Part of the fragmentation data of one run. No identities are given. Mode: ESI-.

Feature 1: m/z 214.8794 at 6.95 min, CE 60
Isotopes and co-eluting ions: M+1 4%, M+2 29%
Peak m/z	abundance
122.8929	100
61.9869	58
144.0077	14

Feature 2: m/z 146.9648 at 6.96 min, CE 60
Peak m/z	abundance
61.9869	100
87.9235	4
58.9575	2

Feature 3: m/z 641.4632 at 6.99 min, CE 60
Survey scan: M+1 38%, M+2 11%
Peak m/z	abundance
61.9869	100
159.9512	92
570.8008	90
423.5040	90
128.8548	76
114.9942	75
53.9768	72
53.9558	71
90.0234	70

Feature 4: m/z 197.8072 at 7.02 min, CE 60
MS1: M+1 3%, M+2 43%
Peak m/z	abundance
61.9869	100
162.8383	18
160.8411	7

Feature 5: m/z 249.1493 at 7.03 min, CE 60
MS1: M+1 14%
Peak m/z	abundance
92.3414	100
61.9869	68
58.6507	57
96.3703	55

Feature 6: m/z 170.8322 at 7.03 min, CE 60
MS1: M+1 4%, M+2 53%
Peak m/z	abundance
61.9870	100
124.8898	50
99.9244	15
126.8798	15
170.8316	13
134.8637	13
134.1257	10
73.9210	10
53.9678	9

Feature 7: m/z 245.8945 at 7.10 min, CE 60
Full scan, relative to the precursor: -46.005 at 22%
Peak m/z	abundance
61.9869	100
99.1173	6
78.9492	6
68.0882	6
111.0545	6
163.1148	6

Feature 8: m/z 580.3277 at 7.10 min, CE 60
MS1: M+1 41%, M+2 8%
Peak m/z	abundance
116.0492	100
144.0442	79
61.9868	16
131.0362	14
146.0597	14
200.7824	7
280.7929	6

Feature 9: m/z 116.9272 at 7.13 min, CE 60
Peak m/z	abundance
99.9244	100
116.9270	15
100.9245	9

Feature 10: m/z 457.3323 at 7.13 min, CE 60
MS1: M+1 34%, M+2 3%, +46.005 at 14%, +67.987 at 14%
Peak m/z	abundance
457.3308	100
92.3444	83
194.4906	68
101.4825	67
339.5127	66
282.5844	60
89.8351	60
199.5897	57
182.3129	55
93.3085	55
97.7369	54
64.7240	51
101.0091	51
91.7629	48
69.5407	45

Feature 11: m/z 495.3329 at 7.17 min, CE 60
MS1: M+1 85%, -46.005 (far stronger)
Peak m/z	abundance
96.9585	100
79.9559	44
61.9868	37
271.9517	26
397.8091	26
281.8973	22
149.8326	22
66.0478	19

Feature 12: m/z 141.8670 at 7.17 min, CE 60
Peak m/z	abundance
92.3431	100
96.5220	11
80.4356	10
51.9038	9
50.8144	9

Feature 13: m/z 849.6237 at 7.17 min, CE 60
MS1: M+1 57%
Peak m/z	abundance
457.3317	100
69.0333	50
391.2863	46
83.0487	43
818.0020	30
137.9895	30
736.5252	26
306.6970	24
196.8588	22
72.0297	20
61.0450	20
62.0486	17

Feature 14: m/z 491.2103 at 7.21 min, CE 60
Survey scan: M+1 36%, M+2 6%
Peak m/z	abundance
116.9272	100
99.9243	93
115.9193	27
100.9321	10
100.9243	6
61.9868	6
117.9270	5
79.9558	4

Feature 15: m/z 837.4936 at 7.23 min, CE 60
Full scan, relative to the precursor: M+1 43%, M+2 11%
Peak m/z	abundance
103.9188	100
87.9239	48
74.9524	42
123.9448	20
445.2033	20
106.9425	20
463.2133	11
105.9341	10
104.9264	9
427.1938	8
319.8587	6
824.3110	5
71.0123	5
69.0332	5
88.0164	4

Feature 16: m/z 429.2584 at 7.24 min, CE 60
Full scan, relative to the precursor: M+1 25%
Peak m/z	abundance
92.3397	100
92.3447	94
302.5778	55
112.6763	54
265.7574	52
120.4649	51
86.6905	49
92.0546	48
109.4951	46
80.8029	43
65.5070	40

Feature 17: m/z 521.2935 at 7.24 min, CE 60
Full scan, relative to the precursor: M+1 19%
Peak m/z	abundance
96.9586	100
79.9559	70
151.0058	17
95.9508	11
521.2950	6
491.2464	3
80.9638	3

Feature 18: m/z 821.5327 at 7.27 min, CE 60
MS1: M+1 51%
Peak m/z	abundance
529.2096	100
524.5872	97
69.0328	95
502.5302	93

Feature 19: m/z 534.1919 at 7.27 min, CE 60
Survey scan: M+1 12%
Peak m/z	abundance
79.9557	100
80.9634	79
92.0343	71
225.0479	66

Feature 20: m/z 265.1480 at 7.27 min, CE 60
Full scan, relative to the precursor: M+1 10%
Peak m/z	abundance
96.9586	100
79.9560	24
95.9509	3

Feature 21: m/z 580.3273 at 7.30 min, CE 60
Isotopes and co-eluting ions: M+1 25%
Peak m/z	abundance
116.0491	100
144.0443	52
61.9868	35
78.9579	7
173.8512	7
352.9522	6
83.8666	6

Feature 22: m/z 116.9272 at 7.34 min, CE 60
Peak m/z	abundance
99.9243	100
116.9272	16
100.9245	11

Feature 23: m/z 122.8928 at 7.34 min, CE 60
Peak m/z	abundance
92.3416	100
61.9869	24
80.9053	23
89.4477	19
57.2689	19
75.5251	19

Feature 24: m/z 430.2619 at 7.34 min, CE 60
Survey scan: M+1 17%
Peak m/z	abundance
92.3422	100
118.5800	27
235.4362	26
246.5497	26
338.5415	24
96.4432	24
132.9358	23
343.4508	22
234.7151	22
80.0297	21
150.7574	21

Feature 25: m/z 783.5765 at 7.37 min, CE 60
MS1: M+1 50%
Peak m/z	abundance
391.2870	100
69.0329	92
719.1928	68
779.2207	60
327.2701	56
345.2798	53
71.9793	47
69.0779	41

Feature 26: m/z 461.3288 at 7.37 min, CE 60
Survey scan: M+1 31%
Peak m/z	abundance
429.7956	100
442.0894	95
443.5207	92
173.9188	88
100.8661	77

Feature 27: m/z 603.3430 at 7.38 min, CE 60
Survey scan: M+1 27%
Peak m/z	abundance
61.9869	100
521.2878	61
366.2268	55
329.8587	55
84.9437	54
391.9891	52
93.9546	50
134.8476	47
73.0393	44
53.0245	42

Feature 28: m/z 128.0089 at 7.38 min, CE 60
Peak m/z	abundance
92.3426	100
72.2830	99
69.9290	90
76.2163	85

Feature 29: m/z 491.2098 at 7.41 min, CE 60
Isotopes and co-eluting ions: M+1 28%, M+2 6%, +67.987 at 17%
Peak m/z	abundance
79.9558	100
103.9189	66
61.9867	64
99.9243	53
270.9153	42
305.0315	39
116.9271	38
136.1533	38

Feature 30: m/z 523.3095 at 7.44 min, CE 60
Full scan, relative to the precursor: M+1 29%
Peak m/z	abundance
96.9587	100
79.9558	39
283.9632	7
109.8908	6
50.9281	5

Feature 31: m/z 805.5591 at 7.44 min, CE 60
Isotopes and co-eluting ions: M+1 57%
Peak m/z	abundance
279.2166	100
439.2829	100
153.8052	92
217.9624	88
99.0902	82
69.0332	70

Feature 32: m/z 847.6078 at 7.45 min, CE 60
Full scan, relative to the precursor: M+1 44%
Peak m/z	abundance
525.7217	100
521.3745	97
405.1754	96
647.6241	88
651.9781	84
403.2684	82
365.3090	79
83.0341	76
155.8691	75

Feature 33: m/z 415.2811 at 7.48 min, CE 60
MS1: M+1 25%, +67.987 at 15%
Peak m/z	abundance
87.0548	100
99.0548	62
74.0231	30
399.7433	13
94.9350	12
352.8897	12
58.0283	12
55.0108	12
72.0438	11

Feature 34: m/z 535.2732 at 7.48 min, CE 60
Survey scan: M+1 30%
Peak m/z	abundance
96.9586	100
79.9559	45
61.9867	8
95.9507	7
362.6916	6
535.2707	6
59.0122	5
332.0865	5
311.8376	4
129.9870	4
105.0712	4
73.0814	4
382.2449	4
117.9544	4

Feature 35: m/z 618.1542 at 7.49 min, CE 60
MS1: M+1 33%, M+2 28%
Peak m/z	abundance
162.8381	100
160.8407	14
61.9869	14
214.9620	7
145.8867	7

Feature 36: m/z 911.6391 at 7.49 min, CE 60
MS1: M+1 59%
Peak m/z	abundance
92.3454	100
92.3392	73
153.5614	24
678.4103	23
521.3085	20
163.4825	19
101.5117	19

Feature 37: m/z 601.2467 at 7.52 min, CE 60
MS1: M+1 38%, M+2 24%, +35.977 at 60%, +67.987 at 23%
Peak m/z	abundance
61.9869	100
307.8555	12
584.7558	12
449.7502	11
348.7875	10

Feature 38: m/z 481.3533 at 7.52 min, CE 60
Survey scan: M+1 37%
Peak m/z	abundance
96.9586	100
245.1569	70
448.0609	69
295.2823	69
231.9023	62
119.9585	60

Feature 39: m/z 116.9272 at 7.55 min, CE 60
Peak m/z	abundance
99.9243	100
116.9272	14
100.9245	12

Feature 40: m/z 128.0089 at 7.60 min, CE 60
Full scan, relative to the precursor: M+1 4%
Peak m/z	abundance
119.1983	100
64.6094	90
80.3552	83
97.1867	82
71.3319	80
81.9744	76
63.4836	73

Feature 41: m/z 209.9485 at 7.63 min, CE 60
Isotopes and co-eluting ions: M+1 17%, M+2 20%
Peak m/z	abundance
61.9869	100
92.3427	15
104.7394	5
101.6784	4
104.2680	4
140.6842	4
70.4089	4
91.6754	4
74.7278	4

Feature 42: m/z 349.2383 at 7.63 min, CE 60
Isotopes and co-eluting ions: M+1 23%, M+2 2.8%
Peak m/z	abundance
81.0331	100
122.0360	78
349.2357	54
146.1735	48
331.2272	47
197.7916	44
266.2555	42

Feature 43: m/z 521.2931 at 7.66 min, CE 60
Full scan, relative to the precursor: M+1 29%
Peak m/z	abundance
79.9560	100
96.9587	87
78.9575	45
50.0370	9

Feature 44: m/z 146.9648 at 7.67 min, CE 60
Peak m/z	abundance
61.9869	100
87.9240	2

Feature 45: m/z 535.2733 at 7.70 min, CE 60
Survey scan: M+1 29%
Peak m/z	abundance
79.9559	100
96.9586	97
341.1336	27
193.8782	25
58.9041	23

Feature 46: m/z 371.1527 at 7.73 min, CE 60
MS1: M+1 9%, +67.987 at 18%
Peak m/z	abundance
174.2094	100
138.0767	94
99.9245	91
178.0714	87
180.9986	87
134.1433	81

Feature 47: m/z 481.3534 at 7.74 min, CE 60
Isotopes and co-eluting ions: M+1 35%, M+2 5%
Peak m/z	abundance
96.9586	100
352.2463	58
119.0497	54
80.9636	51
263.9516	50

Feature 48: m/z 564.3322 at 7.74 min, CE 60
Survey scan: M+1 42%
Peak m/z	abundance
92.3429	100
224.8387	20
537.7835	19
88.7955	17
129.6775	17
206.7285	17
273.6366	16
56.6997	16
58.3283	15
71.6573	15
59.4365	14
51.3871	14
61.3222	13

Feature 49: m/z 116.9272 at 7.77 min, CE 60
Peak m/z	abundance
99.9243	100
116.9271	15
100.9245	12

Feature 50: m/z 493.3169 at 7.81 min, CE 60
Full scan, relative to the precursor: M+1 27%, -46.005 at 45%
Peak m/z	abundance
92.3408	100
459.7843	25
225.5243	24
185.7549	24
119.2520	24
64.6888	22
131.6573	21
59.7278	18
57.2070	18
66.5099	17

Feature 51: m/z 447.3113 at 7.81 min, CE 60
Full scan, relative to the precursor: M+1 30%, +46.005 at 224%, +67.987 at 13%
Peak m/z	abundance
92.3404	100
92.3459	33
140.9807	25
82.4299	25
126.6681	24
108.7943	21

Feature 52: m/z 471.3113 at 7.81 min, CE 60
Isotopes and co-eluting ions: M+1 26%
Peak m/z	abundance
92.3442	100
358.3706	27
126.2180	27
108.1162	26
88.8666	23
67.7499	22
67.5387	22
59.5258	21

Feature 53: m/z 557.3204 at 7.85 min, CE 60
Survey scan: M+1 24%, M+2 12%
Peak m/z	abundance
61.9869	100
521.2420	3
416.1399	3
250.1857	2
78.9573	2
85.9264	2

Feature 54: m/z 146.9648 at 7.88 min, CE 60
Peak m/z	abundance
61.9869	100
87.9239	5
58.9575	2

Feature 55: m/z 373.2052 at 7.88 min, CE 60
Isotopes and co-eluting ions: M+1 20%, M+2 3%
Peak m/z	abundance
79.9559	100

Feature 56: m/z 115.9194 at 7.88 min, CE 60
Peak m/z	abundance
99.9243	100
115.9194	9
100.9245	4

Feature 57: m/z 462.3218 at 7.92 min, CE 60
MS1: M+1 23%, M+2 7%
Peak m/z	abundance
303.0532	100
219.0841	93
288.2509	91
129.9202	90
446.4566	89
101.9196	83

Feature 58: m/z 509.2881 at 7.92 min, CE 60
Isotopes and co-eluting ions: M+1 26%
Peak m/z	abundance
78.9575	100
96.9588	22
79.9560	15
439.4611	13
152.9948	12
51.9042	8

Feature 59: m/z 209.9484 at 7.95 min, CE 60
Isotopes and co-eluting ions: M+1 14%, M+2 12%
Peak m/z	abundance
61.9869	100
101.4733	5
185.7500	4
92.3448	4
77.8089	4
120.6188	4
97.1714	4
84.5252	4
89.9245	4
58.9942	4
76.7959	3

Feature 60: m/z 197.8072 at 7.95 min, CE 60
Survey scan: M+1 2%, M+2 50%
Peak m/z	abundance
61.9869	100
162.8381	32
92.3456	10
160.8411	10
92.3394	10
129.3859	2
73.3894	2
91.5667	2
104.7683	2
74.2967	2

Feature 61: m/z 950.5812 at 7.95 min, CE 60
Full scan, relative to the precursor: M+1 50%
Peak m/z	abundance
79.9558	100
124.0059	8
106.9794	7
521.1731	6
902.4991	6
409.2287	5
80.9637	5
123.8482	5
118.8375	5
115.0518	4
101.9233	4

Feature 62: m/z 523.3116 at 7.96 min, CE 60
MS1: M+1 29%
Peak m/z	abundance
96.9587	100
79.9557	35
160.8506	16
52.9168	12
53.0351	11

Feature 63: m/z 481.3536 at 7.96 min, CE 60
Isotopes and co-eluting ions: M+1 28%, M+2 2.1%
Peak m/z	abundance
92.3424	100
170.2249	23
180.6133	22
56.4376	21
143.4212	21
97.9935	21
114.9091	20
51.6196	20

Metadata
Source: Rattus norvegicus
Mass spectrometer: Thermo Q Exactive Orbitrap
Sample: dose: 0.07875 g/kg body weight; material: feces; time: 2 weeks; health: CCl4-induced liver fibrosis; treatment: Rhododendron molle extract; sample source: RM
Project: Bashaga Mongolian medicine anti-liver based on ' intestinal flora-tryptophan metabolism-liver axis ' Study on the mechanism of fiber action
